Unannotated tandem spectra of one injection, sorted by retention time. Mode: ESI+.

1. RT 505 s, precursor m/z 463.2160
dominant, above 50% of base peak: 288.9190 270.3121 331.1809 399.0360 337.8273 408.3527 392.8701 262.9129 276.2338 387.8646 216.0924 461.1530 242.2786 443.8180 335.2570 152.9950 327.9221 461.2064

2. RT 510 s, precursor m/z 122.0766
minor, 4-15%: 93.0584
major, 15-50%: 106.0654 94.0652 85.9171 103.9529 108.0674 119.0613
dominant, above 50% of base peak: 107.0722

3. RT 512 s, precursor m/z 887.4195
major, 15-50%: 873.7747 827.6204 855.5690 294.9362 805.7980 552.2991 819.4477 362.9465 158.9649 776.9330 778.7647 807.7029 809.7234 521.2935 536.2626 885.0529 197.0837 575.2689 783.7711 493.8690 593.2782 786.3417 885.3065
dominant, above 50% of base peak: 827.5390 226.9475 466.5233 828.5486 885.5939

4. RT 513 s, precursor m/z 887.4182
major, 15-50%: 466.5363 752.8915 767.9174 306.9166 358.1586 455.2781 815.5138 458.9118 552.7482 591.2637 680.8044 885.5682 575.2713 805.4591
dominant, above 50% of base peak: 828.5478 811.5594 791.2214 362.9358 430.9405 714.6458 857.5377 827.5563 815.2488 608.9115 755.8378 476.8448 158.9574 300.9848

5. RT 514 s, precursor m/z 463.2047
major, 15-50%: 110.1092 163.1016 253.0678 443.2315 156.9464 460.8238 169.1188 194.9383 327.9408 365.1565 461.3574 241.7275 253.1058 389.7284 222.1313
dominant, above 50% of base peak: 373.2134 461.2896

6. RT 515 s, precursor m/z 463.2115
dominant, above 50% of base peak: 181.1209 389.7830 271.0680 360.1458 442.2381 461.2164 159.1354 105.0684 253.1720 375.1879 325.0808 262.9190 460.2640

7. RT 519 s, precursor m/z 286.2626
dominant, above 50% of base peak: 199.1647 250.1535 261.8839 109.0993 173.1250 284.3265 284.2935 167.1388 217.1053 269.2980 269.1870 220.9331

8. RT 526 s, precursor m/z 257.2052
major, 15-50%: 107.0913 195.1778 215.2355 116.9704 159.1367 95.0229 117.0941 131.1081 135.1170 174.1529 116.0617 172.8501 209.0038 125.0988 239.2117 97.1159 167.1417 177.1678 181.1582
dominant, above 50% of base peak: 173.1574 153.1292 103.0772 149.1331 242.1541 177.1466 146.9626 187.1644 255.1197

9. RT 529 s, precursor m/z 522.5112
major, 15-50%: 520.3279
dominant, above 50% of base peak: 270.3141 229.1555 519.3085 232.9793 513.5954 175.0967 100.0759 221.9376 498.8862 408.8818 327.9279 178.1303 344.2722 351.0293 503.3119 227.2044 520.2513 325.2162 442.7893 151.0680 502.6985 243.0460 401.2037 427.9940 506.5612 518.3873 253.0572

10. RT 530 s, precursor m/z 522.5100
dominant, above 50% of base peak: 184.9028 520.5711 485.3457 316.8542 405.3078 508.2777 320.8592 416.2993 504.2963 498.9347 233.1401 243.9375 519.3227 270.3139 123.0767 450.2408 302.3404 191.1052 341.2837 485.7974 329.8260 520.4507 390.2570 520.5278 456.2870 520.1420 388.8469 509.4180

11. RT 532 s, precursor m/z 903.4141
minor, 4-15%: 663.3127 660.3036 601.2820 226.9522 473.2336 487.2479 547.2679 634.8727 871.5435 460.2226 488.2465 517.2523 661.3950 521.2529 520.2537 531.2405 886.5463 337.1061 158.9630 424.8944
major, 15-50%: 662.3062 576.2698 515.2469 516.2465 577.2696 593.2747
dominant, above 50% of base peak: 661.3026 575.2643

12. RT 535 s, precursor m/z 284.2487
dominant, above 50% of base peak: 177.1756 144.1361 225.1096 114.0954 282.2720 245.0706 241.8907 163.1463 102.0908 135.1146 207.1864 227.2106 265.2535 268.2145 116.1088 167.1467 111.0799 122.0590 181.1573 260.0832 141.9563 192.9975 248.2462 266.2495 247.2398

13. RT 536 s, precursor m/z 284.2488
major, 15-50%: 247.2442
dominant, above 50% of base peak: 209.1968 157.1282 62.9301 204.8472 155.1411 262.0708 134.0089 149.1348 191.1745 266.2599 144.1392 248.2503 270.0857 181.1636 109.1005 113.1367 243.1369

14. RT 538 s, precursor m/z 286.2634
minor, 4-15%: 284.3292 217.0762 168.1804 126.0937 133.9814 200.1378 248.2248 254.7132 242.1574 215.1394 233.1289 284.1617 103.0747 220.9373 141.1610 216.1038 266.2857 192.8679 238.1911 269.2982 179.1763
major, 15-50%: 87.9731
dominant, above 50% of base peak: 284.2953

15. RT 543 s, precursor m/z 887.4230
major, 15-50%: 466.5258 531.2304 827.7488 288.9241 272.9426 362.9261 594.2769 531.0790 129.9873 324.3160 559.5607 673.8818 844.2866 256.9663 479.3450 555.9369 752.8066
dominant, above 50% of base peak: 827.5430 575.2548 828.5529 810.5288 226.9496 593.2824 772.9908 533.2600 884.6350 158.9693 306.8944

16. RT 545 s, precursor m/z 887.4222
major, 15-50%: 434.0757 576.2700 398.9128 870.5738 242.9191 504.2433 571.8530 524.3308 567.2365 515.2308 828.5505 884.4864 885.0606 595.2764 430.9216 628.8504 757.1971 462.8146 612.5038 735.7902 829.4897 308.8952 342.9550 536.2139
dominant, above 50% of base peak: 575.2587 827.5460 226.9506 883.6166

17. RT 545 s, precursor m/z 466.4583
major, 15-50%: 241.1017 304.1496 464.3150 273.1024 196.9711 298.1678 212.8881 463.7758 303.1231 442.1737 283.1720 171.1037 397.2509 226.9464 327.9366 265.9592
dominant, above 50% of base peak: 463.2870 348.8549

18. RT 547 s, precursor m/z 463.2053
dominant, above 50% of base peak: 241.2222 393.2022 270.3074 230.1231 347.1472 432.2450 405.9773

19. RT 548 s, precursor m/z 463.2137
dominant, above 50% of base peak: 427.0565 362.8622 293.2848 437.8669 460.3101 172.1182 411.2522 216.9264 393.2103 392.7901 450.3138 287.0235 271.1660 310.1423 410.6753 416.2476 449.2290 460.2332

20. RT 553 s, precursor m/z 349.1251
dominant, above 50% of base peak: 129.9893 332.8299 146.9409 181.9492 218.1827 289.1719 197.1559 347.2702 280.8965 261.8870 347.0737 193.1718 219.1038 206.9860 303.9142

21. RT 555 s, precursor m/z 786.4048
minor, 4-15%: 303.8275 758.7602 750.4831 527.8741 756.9412 382.2982 430.9310 651.8608 764.8299 184.9736 335.1503 356.9120
major, 15-50%: 226.9483 227.9583 611.4882 612.5046 362.9319 770.8795 460.8609 336.9635 566.8617 572.9301 514.8326 148.0018 509.9538 158.9622 296.9051
dominant, above 50% of base peak: 610.4974

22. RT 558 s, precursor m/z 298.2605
trace, below 4%: 283.1726 258.2602
minor, 4-15%: 165.0129 169.1752 97.1001 210.0379 279.2411 121.1044 158.9318
major, 15-50%: 257.2659
dominant, above 50% of base peak: 256.2628

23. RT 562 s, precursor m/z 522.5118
major, 15-50%: 435.0055 455.3147
dominant, above 50% of base peak: 265.9637 206.1392 194.9765 382.3213 519.3355 361.8351 270.3156 496.7329 271.3197 461.2921 226.9586 494.7522 520.8101 412.2331 479.2561 246.9997 485.7936 284.2919 427.7760 158.9669 175.1284 247.8575 382.1773 385.2297 459.3622 520.6920

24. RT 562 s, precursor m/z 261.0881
major, 15-50%: 246.0217
dominant, above 50% of base peak: 259.0806 259.1127 171.0284

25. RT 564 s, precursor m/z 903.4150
minor, 4-15%: 473.2307 660.2878 226.9532 520.2397 663.3038 547.2713 593.2783 459.2191 872.5289 460.2195 521.2448 519.2358 548.2751 487.2507 591.2559 543.2394 492.2537 871.5410 517.2484 770.8613 826.5404 869.5547
major, 15-50%: 515.2395 576.2666 516.2476
dominant, above 50% of base peak: 661.2993 575.2629 662.3026

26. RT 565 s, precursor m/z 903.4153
trace, below 4%: 462.2426 158.9635 492.2536
minor, 4-15%: 663.3089 473.2347 547.2689 577.2719 459.2188 487.2485 871.5244 660.3018 226.9499 520.2458 593.2735 519.2388 872.5386 601.2742 531.2346 592.2728 770.8476 498.8995 548.2715
major, 15-50%: 662.3031 515.2421 576.2672 516.2446
dominant, above 50% of base peak: 661.3014 575.2653

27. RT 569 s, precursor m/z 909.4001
minor, 4-15%: 634.8763 517.2514 461.2413 662.3016 664.3095 871.5691 778.2961 617.1980 907.5640 265.9633 577.3785 644.3422 770.8454 519.9344 614.7827 530.2866 539.2563 840.8677 142.1698
major, 15-50%: 226.9540 663.3066 906.5779 904.5694 576.2704 575.2547 661.2990 430.9178
dominant, above 50% of base peak: 905.5730

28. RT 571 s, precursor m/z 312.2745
dominant, above 50% of base peak: 158.9657 293.1993 279.2476 252.2381 135.0452 143.0372 310.1314 310.2995 271.2706 184.8869 309.1299 117.0262 161.0159 265.1270

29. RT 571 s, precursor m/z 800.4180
minor, 4-15%: 252.8738 415.1151 442.3040 593.7274 625.4323 638.5302 135.1192 596.9565 625.6015 661.7807 270.9691 398.2874
major, 15-50%: 625.5219 666.5360 362.9213 340.2959 306.9260 430.9189 624.4671 455.2669 226.9533 798.6009 158.9644 250.1154 292.9370 303.2239 420.8398
dominant, above 50% of base peak: 624.5158

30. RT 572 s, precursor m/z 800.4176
minor, 4-15%: 626.5189 226.9474 516.3084 398.2907 524.8297 227.9551 382.2802 340.2794 340.3142 800.4227 666.5230 667.5217 797.5439 574.3142 288.9212 798.0591 697.9932 324.2982 252.1369 380.2461 708.5330 320.8775 470.3941 199.0184 265.9540 602.5258
major, 15-50%: 625.5172
dominant, above 50% of base peak: 624.5151

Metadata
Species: Cyanobacteria
MS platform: maXis
Preparation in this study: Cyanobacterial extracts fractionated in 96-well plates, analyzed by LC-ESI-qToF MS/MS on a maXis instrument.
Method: LC-ESI-qToF MS/MS, maXis
Dataset: Cyanobacteria
Repository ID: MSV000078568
